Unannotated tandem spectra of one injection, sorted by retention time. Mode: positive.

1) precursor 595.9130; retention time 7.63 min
# m/e,I(rel)
87.046,13
99.086,20
103.044,62
108.089,17
115.079,20
117.097,100
118.099,13
137.099,13
147.068,22
157.128,18
175.137,63
176.140,17
233.180,35
255.163,13
311.221,30
313.206,17
331.209,15
361.185,25
389.252,17
419.234,41
420.231,15
462.275,16
477.264,34
535.304,20
569.378,24
592.392,16
593.351,42
594.354,14

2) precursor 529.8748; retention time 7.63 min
# m/e,I(rel)
103.082,11
117.097,13
131.074,38
132.079,6
175.137,5
230.125,6
233.180,4
259.142,4
327.180,6
345.199,5
385.232,6
389.250,6
403.235,9
404.235,5
447.295,5
461.280,7
496.334,100
496.835,39
497.341,15
497.837,4
505.338,5

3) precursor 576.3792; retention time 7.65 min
# m/e,I(rel)
87.050,48
99.086,30
103.045,68
115.082,22
117.096,100
133.064,18
157.124,33
161.086,22
175.137,88
179.099,18
217.201,62
233.179,47
235.211,54
253.221,31
276.067,50
313.199,43
331.217,24
371.244,20
375.197,74
376.207,22
389.252,26
433.242,73
447.298,27
491.290,41
547.360,31
547.865,30
548.376,28
549.325,47

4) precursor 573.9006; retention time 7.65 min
# m/e,I(rel)
97.107,26
99.085,30
103.045,69
117.096,100
131.075,29
133.107,21
157.108,20
161.086,21
175.137,57
179.101,20
217.203,23
233.182,38
235.209,49
253.217,35
276.069,28
285.248,22
313.204,27
317.156,22
331.219,29
371.241,21
375.202,39
433.242,56
434.250,24
447.289,25
491.283,44
547.364,36
547.875,30
549.329,53

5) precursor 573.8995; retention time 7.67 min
# m/e,I(rel)
87.051,39
95.090,41
99.086,38
103.043,71
108.091,47
109.105,38
115.083,34
117.095,98
121.105,32
133.091,50
137.110,29
147.119,36
157.110,29
157.127,36
161.084,37
175.139,75
217.197,40
233.180,38
235.206,57
253.222,48
276.070,100
313.200,30
433.247,88
434.257,38
491.285,54
492.288,37
547.866,40
549.316,67

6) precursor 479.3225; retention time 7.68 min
# m/e,I(rel)
81.076,1
133.094,1
147.121,1
149.138,1
161.139,2
165.096,7
173.142,1
187.041,3
287.205,2
327.198,6
395.258,11
396.260,3
461.302,1
479.316,100

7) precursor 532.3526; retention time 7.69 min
# m/e,I(rel)
87.050,11
103.080,17
117.096,30
131.076,44
230.124,11
403.239,11
496.334,100
496.837,75
497.339,16

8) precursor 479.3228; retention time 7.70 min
# m/e,I(rel)
109.106,10
119.090,7
133.092,9
149.138,13
165.095,36
187.040,15
315.239,7
327.196,76
328.199,15
395.259,100
396.262,36
427.361,7
461.305,18

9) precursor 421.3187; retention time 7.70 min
# m/e,I(rel)
95.090,6
105.076,6
107.088,10
109.106,6
113.005,7
119.090,11
121.105,9
133.107,8
135.119,9
137.102,6
145.106,7
146.989,5
147.123,9
149.137,5
159.120,7
161.136,11
165.095,100
166.063,5
166.101,15
167.099,6
173.136,7
189.170,5
201.168,8
203.186,6
205.128,13

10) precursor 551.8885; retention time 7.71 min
# m/e,I(rel)
87.049,28
89.065,27
108.091,32
117.060,45
117.096,94
131.073,25
135.120,23
175.139,93
233.179,28
313.198,31
331.173,30
389.216,65
389.255,31
447.256,100
505.305,44
525.358,45
525.858,35
549.377,22

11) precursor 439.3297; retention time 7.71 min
# m/e,I(rel)
93.075,9
95.092,13
105.075,11
107.090,11
109.105,14
119.089,13
121.105,16
123.051,8
123.120,10
133.104,12
135.121,29
145.106,10
147.122,25
149.098,6
159.123,14
161.137,21
165.095,100
166.097,11
175.153,10
177.095,12
189.096,6
189.168,9
201.169,9
203.184,25
205.128,23
206.128,9
231.141,6
421.311,6

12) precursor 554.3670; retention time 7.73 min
# m/e,I(rel)
81.037,37
87.048,23
117.061,45
117.095,80
131.074,46
133.090,33
145.091,25
175.139,34
233.184,47
271.165,24
313.200,35
331.172,27
331.207,34
369.266,27
371.244,27
389.220,50
447.254,64
447.295,45
505.306,68
525.350,100
525.854,80

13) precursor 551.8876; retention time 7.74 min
# m/e,I(rel)
87.049,23
115.080,29
117.060,52
117.095,88
175.138,61
184.078,23
233.172,21
255.161,26
313.168,18
313.197,39
331.177,29
331.215,26
389.217,53
389.258,26
447.256,48
447.297,32
487.294,16
505.300,26
525.356,100
525.851,36
526.356,25

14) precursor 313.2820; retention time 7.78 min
# m/e,I(rel)
67.060,17
69.077,21
79.060,24
81.076,63
83.092,44
91.060,28
93.075,33
95.091,100
97.070,21
97.107,26
105.075,27
107.091,38
109.106,58
111.121,10
119.091,31
121.106,50
123.121,24
133.105,43
135.122,39
137.101,11
137.138,12
147.122,37
149.138,24
161.137,30
163.153,21
175.152,15
245.231,18
263.243,12

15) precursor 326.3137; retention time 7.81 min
# m/e,I(rel)
62.067,18
67.060,8
69.077,19
79.060,14
81.077,24
83.091,36
93.076,23
95.091,35
96.093,5
97.070,8
97.107,25
98.065,7
107.090,26
109.106,17
110.107,4
111.120,6
119.090,5
121.107,35
123.122,6
135.122,34
149.138,9
186.225,6
247.245,6
265.255,6
308.298,100
309.283,67
310.291,11

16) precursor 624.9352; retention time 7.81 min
# m/e,I(rel)
87.050,6
99.085,18
103.043,9
108.092,11
115.081,6
117.096,30
131.076,8
157.125,13
175.138,23
233.179,13
291.221,5
313.200,5
361.183,7
389.249,5
419.227,11
447.293,6
477.264,6
505.336,5
535.310,8
540.001,8
558.019,5
593.351,9
594.353,6
621.418,5
621.469,7
622.030,100
622.477,6
623.033,14

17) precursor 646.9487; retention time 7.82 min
# m/e,I(rel)
81.037,17
99.086,26
103.044,66
108.090,16
115.079,29
117.095,100
133.091,18
157.125,29
163.100,24
175.139,97
186.124,19
191.095,18
233.180,54
255.161,22
313.203,26
331.220,20
335.260,77
371.242,21
389.254,23
405.208,18
463.256,17
521.293,21
579.339,33
620.412,42
637.377,47
638.375,32
643.423,45
645.398,20

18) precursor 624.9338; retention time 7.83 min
# m/e,I(rel)
87.050,9
99.086,10
103.043,13
108.091,8
115.080,10
117.096,41
157.108,10
157.124,8
175.137,22
186.128,7
205.111,5
233.178,11
313.200,10
361.185,7
389.260,6
419.230,12
477.265,16
505.335,8
535.308,7
540.010,10
593.350,14
598.396,6
598.897,6
621.421,9
621.464,6
621.915,6
622.029,100
623.029,11

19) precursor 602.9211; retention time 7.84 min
# m/e,I(rel)
87.050,27
99.086,22
103.044,54
108.091,29
115.081,13
117.096,100
131.075,17
157.127,40
165.095,56
175.137,83
233.179,29
255.157,15
313.198,20
323.198,16
331.211,16
371.241,16
375.201,34
389.254,37
429.284,13
433.240,27
487.321,13
489.273,15
491.282,31
505.331,13
545.363,12
549.320,30
576.390,19
576.883,12

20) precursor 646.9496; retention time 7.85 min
# m/e,I(rel)
87.048,20
99.086,15
103.044,28
117.096,100
121.103,14
131.077,25
165.088,29
175.137,43
233.174,25
279.235,15
313.199,19
331.223,16
332.223,13
335.259,22
405.209,18
447.279,14
463.248,20
471.377,44
521.293,19
522.303,16
579.327,15
620.404,18
637.381,18
638.386,15
643.432,100
643.933,23
644.447,14
645.406,26

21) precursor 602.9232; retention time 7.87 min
# m/e,I(rel)
81.037,11
87.049,21
99.085,31
103.044,38
108.090,11
115.080,16
117.096,100
137.111,11
157.127,28
161.084,21
165.093,39
175.138,59
233.176,28
313.194,17
317.163,17
331.210,26
375.203,36
389.258,16
433.245,31
434.237,12
447.292,17
491.282,50
505.325,10
549.320,23
550.324,12
576.379,12
601.368,11
601.398,13

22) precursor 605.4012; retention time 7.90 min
# m/e,I(rel)
87.050,32
99.088,20
103.043,38
113.029,19
117.096,100
157.106,29
165.097,57
175.137,58
215.148,18
233.181,33
255.159,19
279.236,21
313.204,27
317.156,25
375.199,42
433.245,22
447.296,35
491.283,29
549.326,40
550.334,21
576.393,25
576.899,32
603.401,31

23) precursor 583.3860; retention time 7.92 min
# m/e,I(rel)
87.052,2
103.083,1
108.090,1
115.076,1
117.059,4
117.096,4
131.073,1
146.064,1
157.107,2
157.127,1
175.135,3
177.117,1
233.184,1
255.158,1
313.206,1
331.210,2
332.174,1
371.239,2
389.221,4
447.260,4
505.303,2
506.315,1
528.345,1
554.375,7
554.879,3
563.341,3
564.352,1
583.378,100

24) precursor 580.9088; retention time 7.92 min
# m/e,I(rel)
87.049,24
99.086,23
108.092,18
115.083,18
117.060,46
117.096,100
131.074,15
133.089,14
157.108,26
175.100,14
175.138,44
186.132,17
233.178,40
255.157,19
313.199,17
331.176,30
389.226,31
447.260,56
447.298,25
448.256,13
505.297,26
545.368,13
554.374,81
554.876,38
563.340,55
577.384,18
577.890,15
579.351,13

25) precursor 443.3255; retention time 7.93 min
# m/e,I(rel)
95.090,4
105.071,2
107.090,2
109.107,5
121.106,4
123.083,4
123.122,3
131.092,2
133.107,4
135.120,4
149.101,6
149.138,2
151.080,100
152.083,10
159.124,3
161.137,6
163.079,3
163.154,2
165.097,7
177.098,5
189.093,3
191.111,37
192.114,6
203.112,4
205.126,17
206.129,4
237.190,3
279.232,3

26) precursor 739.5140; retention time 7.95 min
# m/e,I(rel)
86.102,57
87.050,4
87.106,5
99.085,8
108.092,7
115.080,5
116.076,52
117.097,19
120.086,45
121.089,6
133.091,7
175.137,16
233.171,26
261.163,23
263.143,89
264.145,22
336.294,5
346.277,15
347.279,6
364.289,21
459.362,78
460.364,28
461.360,5
477.374,13
478.376,6
624.436,8
737.488,100
737.989,81

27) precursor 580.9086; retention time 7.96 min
# m/e,I(rel)
87.049,17
99.085,19
108.094,18
117.058,50
117.094,89
139.116,23
175.102,20
175.140,72
233.177,30
255.158,31
313.198,46
331.174,38
332.176,16
389.216,65
389.258,42
390.243,17
429.287,19
445.240,22
447.259,62
505.302,56
506.307,17
554.375,100
554.879,65
555.380,24
563.341,38
577.394,27
579.297,18
579.354,25

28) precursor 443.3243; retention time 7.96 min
# m/e,I(rel)
95.091,4
107.089,3
121.108,3
123.086,2
123.120,5
133.107,4
135.122,4
149.100,6
149.136,3
151.080,100
152.084,6
159.120,2
161.137,3
165.095,11
175.078,3
175.148,3
176.085,5
177.096,7
189.098,3
190.088,4
191.111,28
192.115,4
205.126,20
206.132,4
231.143,2

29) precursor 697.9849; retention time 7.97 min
# m/e,I(rel)
87.050,21
99.087,21
103.043,28
103.080,13
108.090,20
115.080,32
117.095,100
131.076,12
133.090,14
137.112,17
157.126,28
175.136,64
186.130,31
233.179,29
234.183,12
291.226,12
333.156,16
389.247,11
391.194,17
429.286,18
449.240,12
565.322,12
623.364,11
671.453,11
681.412,21
694.465,37
694.959,18
695.463,13

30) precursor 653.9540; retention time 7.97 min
# m/e,I(rel)
87.048,19
99.085,14
103.043,28
103.082,16
108.092,13
115.082,15
117.096,100
118.100,14
131.075,76
147.073,13
157.130,30
175.138,89
193.120,13
233.176,28
234.184,13
255.158,19
349.264,13
389.251,20
419.234,24
429.286,14
593.354,13
620.418,16
650.412,19
651.076,16
651.391,22
651.434,18

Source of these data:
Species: Mus musculus
MS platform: impact
Study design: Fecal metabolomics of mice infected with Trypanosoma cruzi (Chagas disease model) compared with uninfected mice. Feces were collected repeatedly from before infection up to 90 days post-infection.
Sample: time: day 24 post-infection; health: healthy; treatment: uninfected control; extract: 50% methanol; infection phase: post; material: feces; method: LC-MS C18 positive ESI, maXis Impact; latitude and longitude as deposited: 32.84 N, 117.26 W
MassIVE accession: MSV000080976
